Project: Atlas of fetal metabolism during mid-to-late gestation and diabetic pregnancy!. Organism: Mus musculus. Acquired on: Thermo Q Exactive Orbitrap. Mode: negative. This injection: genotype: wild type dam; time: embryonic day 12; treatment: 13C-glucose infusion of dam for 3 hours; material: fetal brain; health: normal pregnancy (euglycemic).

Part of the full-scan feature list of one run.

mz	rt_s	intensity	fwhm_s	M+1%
126.4976	574	3.4e4	20	-
431.0378	574	2.9e4	16	-
519.4780	574	2.8e4	16	-
249.1489	574	2.2e4	105	-
717.0740	574	2.2e4	23	-
123.9909	574	1.9e4	13	-
90.9699	577	2.1e5	39	-
132.0288	577	1.7e5	23	-
318.9996	577	1.2e5	16	-
276.9801	577	1.1e5	23	18
176.0382	577	1.1e5	23	-
549.9359	577	9.2e4	33	33
408.0106	577	8.4e4	20	29
576.9483	577	8.1e4	23	36
500.9707	577	7.6e4	23	-
456.0205	577	6.9e4	20	-
177.0417	577	6.8e4	16	-
528.4573	577	6.8e4	20	47
407.0078	577	6.8e4	23	-
583.9640	577	5.8e4	23	-
524.9600	577	5.6e4	20	-
308.9774	577	5.1e4	23	-
346.0549	577	4.0e4	39	-
535.9465	577	4.0e4	19	-
392.9024	577	3.9e4	16	-
295.0233	577	3.8e4	23	-
645.9210	577	3.6e4	29	-
480.9690	577	3.6e4	16	-
641.9109	577	3.2e4	29	-
465.4744	577	3.2e4	13	-
766.0164	577	2.8e4	13	-
272.4800	577	2.5e4	16	-
506.0476	577	2.3e4	13	-
636.9274	577	2.1e4	19	-
424.9763	577	2.0e4	19	-
206.9818	577	2.0e4	32	-
164.9850	577	1.8e4	13	-
254.9905	580	1.4e5	19	-
262.0319	580	1.4e5	19	25
265.0419	580	1.1e5	16	-
356.9986	580	9.7e4	23	-
282.0282	580	9.5e4	23	-
135.0115	580	6.2e4	29	-
505.8663	580	4.3e4	23	-
505.6932	580	4.2e4	16	-
339.0355	580	4.1e4	33	-
467.0430	580	4.0e4	13	-
182.9480	580	3.3e4	26	-
748.0538	580	2.7e4	16	-
506.1164	580	2.4e4	23	-
178.0450	580	2.4e4	13	-
230.9959	580	2.2e4	13	-
239.0028	580	2.1e4	19	-
182.9762	580	2.1e4	133	-
158.9954	580	2.1e4	13	-
313.0341	584	1.1e5	33	-
742.0671	584	8.6e4	19	28
373.0992	584	5.0e4	16	-
135.0462	584	3.9e4	45	-
198.9871	584	3.8e4	16	-
309.5057	584	3.5e4	16	-
587.9373	584	3.5e4	23	-
182.9798	584	2.6e4	139	-
565.9149	584	2.0e4	26	-
663.8906	584	1.9e4	13	-
571.9202	584	1.4e4	16	-
647.9146	587	5.4e4	33	-
388.9646	587	5.0e4	26	-
349.0533	587	4.7e4	23	-
393.0068	587	3.9e4	16	-
275.0876	587	3.4e4	16	-
314.8792	587	3.3e4	16	-
263.0411	587	2.8e4	26	-
750.1159	587	2.5e4	19	-
182.9445	587	2.3e4	29	-
139.0056	587	1.7e4	29	-
96.9714	587	1.7e4	20	-
274.1404	590	1.3e5	20	-
118.9972	590	7.8e4	40	-
302.1463	590	6.1e4	20	-
563.1114	590	4.6e4	13	-
310.9877	590	4.3e4	42	-
235.0450	590	3.4e4	23	-
149.0078	590	3.0e4	26	-
254.0334	590	2.5e4	20	-
407.0521	590	2.4e4	16	-
159.0651	590	1.8e4	518	-
361.0174	590	1.6e4	13	-
461.0260	593	1.6e5	13	-
489.0750	593	1.3e5	16	-
130.0314	593	1.2e5	16	-
511.1035	593	1.2e5	16	-
325.0643	593	1.1e5	16	-
443.0153	593	9.1e4	13	-
182.8952	593	7.4e4	29	-
423.0409	593	5.3e4	13	-
252.9236	593	4.8e4	23	-
303.0646	593	3.3e4	17	-
262.9623	593	3.1e4	20	-
289.9941	593	2.4e4	16	-
618.1078	593	2.2e4	13	-
234.9129	593	1.9e4	16	-
196.9278	593	1.8e4	16	-
198.9167	593	1.6e4	16	-
607.1726	597	1.6e5	16	28
158.9427	597	5.0e4	23	-
288.0831	597	4.7e4	20	-
187.9945	597	4.7e4	26	-
495.1092	597	3.6e4	16	-
154.9737	597	2.7e4	13	-
260.1243	597	2.1e4	16	-
475.0860	597	1.9e4	13	-
236.9873	597	1.5e4	20	-
330.0223	600	2.2e5	20	7
338.0654	600	1.5e5	20	-
194.9047	600	9.4e4	20	-
168.9799	600	8.9e4	20	-
116.9271	600	6.9e4	17	-
390.9804	600	4.7e4	37	-
505.0756	600	4.1e4	17	-
195.0069	600	3.9e4	13	-
302.9438	600	3.2e4	17	-
182.0085	600	3.2e4	20	-
312.0070	600	3.1e4	37	-
94.9690	600	2.1e4	73	-
289.0672	603	2.0e5	17	-
200.9852	603	1.6e5	23	-
313.0033	603	1.4e5	37	-
182.9358	603	9.9e4	63	-
182.9874	603	8.0e4	40	-
753.0815	603	3.3e4	23	-
184.9324	603	3.2e4	89	-
580.5396	603	3.1e4	17	-
140.0703	603	2.6e4	76	-
618.5385	603	2.5e4	17	-
246.0248	603	2.4e4	46	-
203.9728	603	2.3e4	13	-
829.0739	603	2.3e4	23	-
174.0395	603	1.9e4	49	-
807.0957	603	1.6e4	17	-
677.0883	603	1.6e4	17	-
667.0629	607	2.3e5	17	57
731.1007	607	1.4e5	27	26
611.0907	607	9.9e4	17	-
649.0960	607	7.6e4	20	37
655.1082	607	7.2e4	23	33
610.7424	607	7.0e4	23	-
569.5501	607	7.0e4	20	72
333.0276	607	7.0e4	17	54
380.0142	607	5.2e4	27	-
966.2061	607	4.7e4	13	87
271.0566	607	4.0e4	17	-
318.0932	607	3.8e4	17	-
639.1024	607	3.7e4	10	64
334.0254	607	3.4e4	13	-
184.0603	607	3.0e4	56	-
304.0605	607	2.9e4	20	-
70.3483	607	2.8e4	20	-
747.0701	607	2.1e4	20	-
571.0507	607	2.0e4	13	-
671.0784	607	1.6e4	17	-
88.0026	607	1.4e4	483	-
320.0614	610	1.6e5	17	25
917.2183	610	9.8e4	13	73
928.2102	610	4.8e4	13	103
822.2310	610	4.3e4	20	-
152.7870	610	3.8e4	13	-
203.0425	610	3.5e4	17	-
622.1267	610	3.0e4	13	-
682.1100	610	2.8e4	17	63
841.1584	610	2.5e4	13	-
630.1171	610	2.4e4	13	-
720.1077	610	1.8e4	17	-
261.1489	610	1.2e4	40	-
588.0732	613	2.0e5	20	22
744.0821	613	1.6e5	20	25
209.9749	613	1.2e5	20	-
371.5372	613	1.2e5	20	24
356.3863	613	9.8e4	20	36
182.9547	613	9.6e4	418	-
353.0037	613	8.1e4	13	-
254.9810	613	7.9e4	23	-
132.9936	613	6.6e4	16	-
554.1213	613	6.3e4	16	36
88.9774	613	6.2e4	17	-
267.0381	613	5.1e4	20	-
293.5335	613	4.4e4	13	-
611.5330	613	3.9e4	20	-
307.1504	613	3.8e4	33	-
205.0342	613	3.6e4	23	-
156.0037	613	2.7e4	20	-
267.2887	613	2.3e4	16	-
546.0729	613	2.0e4	17	-
175.9974	613	1.9e4	13	-
160.0238	613	1.8e4	192	-
212.9681	613	1.5e4	16	-
262.9526	617	2.3e5	20	-
610.1114	617	1.8e5	16	-
270.9384	617	1.1e5	20	-
200.9642	617	1.1e5	13	-
714.2424	617	9.1e4	20	30
287.9526	617	9.1e4	20	-
182.9562	617	8.9e4	198	-
88.9641	617	8.5e4	16	-
110.9685	617	6.9e4	16	-
89.0085	617	6.9e4	20	-
366.9258	617	6.6e4	20	20
304.5522	617	6.0e4	17	-
340.9294	617	4.2e4	20	-
465.9806	617	4.0e4	20	-
348.9151	617	3.7e4	27	-
88.9897	617	3.7e4	17	-
289.9485	617	3.4e4	17	-
211.9707	617	3.0e4	16	-
269.9421	617	2.9e4	13	-
138.9861	617	2.3e4	34	-
208.9458	617	2.2e4	17	-
290.9458	617	2.2e4	17	-
128.9665	617	2.1e4	13	-
365.9295	617	1.9e4	13	-
671.1182	617	1.5e4	17	-
263.9520	617	1.3e4	13	-
186.9638	620	1.3e5	23	-
201.1346	620	1.2e5	23	-
228.9202	620	5.2e4	20	-
228.0503	620	2.8e4	13	-
304.0779	620	2.2e4	13	-
116.9815	620	1.9e4	27	-
300.0385	620	1.8e4	17	-
86.0233	620	1.3e4	30	-
166.9738	623	2.3e5	13	-
246.0611	623	1.4e5	17	-
247.0564	623	1.2e5	17	-
208.9365	623	5.2e4	13	-
395.0866	623	4.1e4	20	-
180.9800	623	4.0e4	30	-
169.9839	623	3.9e4	13	-
229.0458	623	2.3e4	13	-
96.9549	623	1.6e4	14	-
243.4715	623	1.5e4	14	-
252.9140	627	2.1e5	14	-
264.9419	627	1.6e5	14	-
116.9271	627	1.4e5	17	-
194.9048	627	1.3e5	14	-
348.9016	627	1.2e5	14	-
344.0282	627	1.0e5	14	-
216.9175	627	8.5e4	17	-
308.0471	627	6.4e4	17	-
182.8996	627	6.4e4	27	-
158.9331	627	6.0e4	20	-
272.9137	627	5.6e4	14	-
254.9030	627	4.8e4	14	-
272.9212	627	4.5e4	14	-
97.9580	627	4.4e4	14	-
330.8913	627	4.0e4	14	-
143.9141	627	3.6e4	20	-
136.9386	627	3.1e4	14	-
232.8824	627	2.8e4	14	-
152.9162	627	2.6e4	14	-
134.9146	627	2.3e4	17	-
238.9000	627	2.3e4	17	-
180.9416	627	1.9e4	14	-
296.9208	627	1.6e4	14	-
254.9903	630	7.8e4	17	-
96.9335	630	6.4e4	10	-
195.9257	630	6.2e4	14	-
275.0167	630	2.8e4	24	-
273.0012	630	2.8e4	17	-
94.9697	630	1.5e4	37	-
306.0463	630	1.5e4	14	-
602.9020	633	4.3e4	20	-
586.0591	633	4.2e4	17	-
230.9627	633	3.7e4	23	-
542.9278	633	3.1e4	20	-
553.9211	633	2.1e4	17	-
392.9026	633	1.8e4	26	-
487.9766	637	1.6e5	23	25
507.9386	637	8.0e4	23	46
493.9440	637	6.9e4	17	62
526.9083	637	6.5e4	30	42
252.9594	637	5.6e4	26	-
240.9761	637	5.6e4	20	-
520.9057	637	5.6e4	26	-
290.9669	637	5.3e4	20	-
509.9452	637	5.0e4	20	37
192.0120	637	5.0e4	10	-
253.4667	637	5.0e4	23	-
265.4668	637	4.0e4	20	-
522.9393	637	3.9e4	23	32
323.0275	637	3.8e4	23	-
254.4695	637	3.3e4	20	-
158.9236	637	2.8e4	23	-
447.0325	637	2.7e4	16	-
445.0254	637	2.6e4	23	-
273.4641	637	2.6e4	23	-
200.9923	637	2.5e4	23	-
190.9961	637	2.3e4	33	-
482.6782	637	2.1e4	20	-
542.8873	637	1.9e4	30	-
117.0543	637	1.8e4	497	-
505.4578	637	1.5e4	14	-
560.9365	637	1.5e4	20	-
191.0863	640	2.3e5	13	-
176.0182	640	2.0e5	20	-
190.9887	640	1.8e5	44	23
293.9965	640	1.6e5	23	-
85.0280	640	1.5e5	23	-
113.0140	640	1.4e5	30	-
371.9734	640	9.0e4	23	-
182.9376	640	8.2e4	27	-
191.0542	640	7.7e4	23	-
94.9916	640	7.3e4	83	-
192.0901	640	5.7e4	16	-
177.0218	640	5.6e4	20	-
190.9805	640	5.4e4	20	-
193.0939	640	5.3e4	13	-
191.0327	640	4.9e4	26	-
192.0292	640	4.8e4	30	-
191.9943	640	4.8e4	40	-
86.0314	640	4.7e4	20	-
191.0004	640	4.1e4	30	-
602.9139	640	3.6e4	26	-
191.0368	640	3.5e4	30	-
310.9664	640	3.2e4	26	-
253.9679	640	3.0e4	30	-
192.0581	640	2.1e4	23	-
463.9980	640	2.0e4	30	-
193.0616	640	1.9e4	26	-
308.9775	640	1.8e4	44	-
136.0138	640	1.7e4	20	-
205.1588	640	1.7e4	295	-
100.0389	640	1.3e4	33	-
230.9988	643	2.2e5	23	23
213.0006	643	1.8e5	30	-
87.0071	643	1.7e5	30	-
182.8972	643	1.3e5	84	-
604.0681	643	6.6e4	20	44
217.0147	643	5.5e4	23	-
214.0039	643	5.1e4	26	-
215.0078	643	4.9e4	23	-
88.0105	643	4.3e4	30	-
450.9467	643	3.8e4	20	42
366.0253	643	3.4e4	16	-
405.0273	643	3.4e4	16	-
247.0089	643	2.3e4	20	-
220.5038	643	2.1e4	20	-
606.0745	643	2.1e4	13	-
126.9875	643	2.0e4	30	-
624.8888	643	2.0e4	23	-
332.9476	643	1.9e4	26	-
173.0324	643	1.8e4	16	-
250.9857	643	1.7e4	26	-
406.0314	643	1.7e4	19	-
296.0032	643	1.7e4	16	-
607.0773	643	1.7e4	13	-
241.2166	643	1.6e4	326	-
173.0807	643	1.4e4	175	-
191.0902	647	2.2e5	26	-
191.0473	647	1.8e5	37	-
262.0561	647	8.1e4	19	-
234.9828	647	6.0e4	30	-
192.0942	647	5.6e4	26	-
252.9810	647	5.6e4	26	29
193.0980	647	5.2e4	30	-
192.0504	647	4.9e4	33	-
193.0539	647	4.3e4	44	-
310.9774	647	4.1e4	30	-
114.0174	647	3.6e4	30	-
246.9762	647	3.3e4	26	-
268.9585	647	2.4e4	20	-
226.9531	647	1.8e4	169	-
191.9870	647	1.6e4	37	-
191.0257	650	9.5e4	30	-
190.9834	650	5.2e4	44	-
341.9975	650	2.9e4	30	-
300.9494	650	2.5e4	30	-
332.9593	650	2.1e4	41	-
228.9746	650	1.8e4	30	-
273.9416	650	1.4e4	19	-
274.9756	650	1.3e4	37	-
338.9877	653	1.8e5	34	22
345.0080	653	3.0e4	30	-
220.1461	653	2.2e4	104	-
311.9815	653	1.5e4	16	-
154.9641	653	1.5e4	20	-
503.9436	656	1.5e5	27	-
175.0236	656	1.2e5	23	-
264.9746	656	6.4e4	27	-
402.0100	656	5.7e4	27	-
260.4744	656	5.6e4	24	-
139.0135	656	4.3e4	20	-
183.0031	656	4.2e4	20	-
503.9588	656	4.0e4	30	-
205.0339	656	3.5e4	24	-
505.9463	656	2.5e4	27	-
300.4573	656	2.4e4	20	-
521.9553	656	2.3e4	24	-
209.0085	656	2.1e4	17	-
244.0455	656	1.7e4	27	-
579.9522	656	1.6e4	17	-
